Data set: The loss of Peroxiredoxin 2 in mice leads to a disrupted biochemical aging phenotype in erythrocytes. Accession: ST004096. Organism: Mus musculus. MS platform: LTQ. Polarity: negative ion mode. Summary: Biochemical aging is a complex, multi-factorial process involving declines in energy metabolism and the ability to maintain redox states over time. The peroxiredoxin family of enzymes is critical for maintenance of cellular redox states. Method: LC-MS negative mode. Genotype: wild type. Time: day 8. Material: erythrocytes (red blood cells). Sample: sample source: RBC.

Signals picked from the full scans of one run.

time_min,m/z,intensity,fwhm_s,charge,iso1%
1.12,334.6,1.2e3,6,-,-
1.12,240.2,9.6e2,9,-,-
1.13,339.1,1.1e3,5,-,-
1.14,268.3,1.0e3,4,-,-
1.15,422.9,2.5e3,1,-,-
1.15,297.3,1.5e3,6,-,-
1.15,286.9,1.1e3,2,-,-
1.16,333.6,9.7e2,11,-,-
1.16,295.1,9.5e2,2,-,-
1.17,228.1,2.4e3,6,-,-
1.17,299.2,1.2e3,2,-,-
1.17,328.6,9.7e2,6,-,-
1.17,314.7,9.6e2,6,-,-
1.18,150.3,1.1e4,8,-,-
1.18,239.0,1.2e3,7,-,-
1.19,360.1,3.9e3,2,1,24
1.19,222.6,2.0e3,5,-,-
1.20,505.8,1.1e3,4,-,-
1.20,109.2,7.9e3,58,-,-
1.20,330.5,1.6e3,8,-,-
1.21,378.1,4.9e3,4,1,30
1.21,245.1,1.4e3,2,-,-
1.23,623.6,2.3e3,3,1,22
1.23,355.2,1.2e3,4,-,-
1.24,320.3,3.2e3,2,1,22
1.24,160.2,1.6e3,6,-,-
1.25,271.1,1.8e3,2,-,-
1.25,303.9,1.2e3,2,-,-
1.27,301.0,1.1e3,5,-,-
1.27,326.2,2.8e3,3,-,-
1.27,748.0,1.5e3,3,-,-
1.28,566.1,1.6e3,2,-,-
1.28,192.1,1.3e3,6,-,-
1.29,244.9,2.0e3,9,-,-
1.30,261.1,1.5e3,3,-,-
1.30,202.3,9.9e2,13,-,-
1.30,237.0,9.5e2,11,-,-
1.30,396.7,1.2e3,5,1,43
1.30,373.5,1.1e3,4,1,41
1.31,266.5,1.3e3,4,-,-
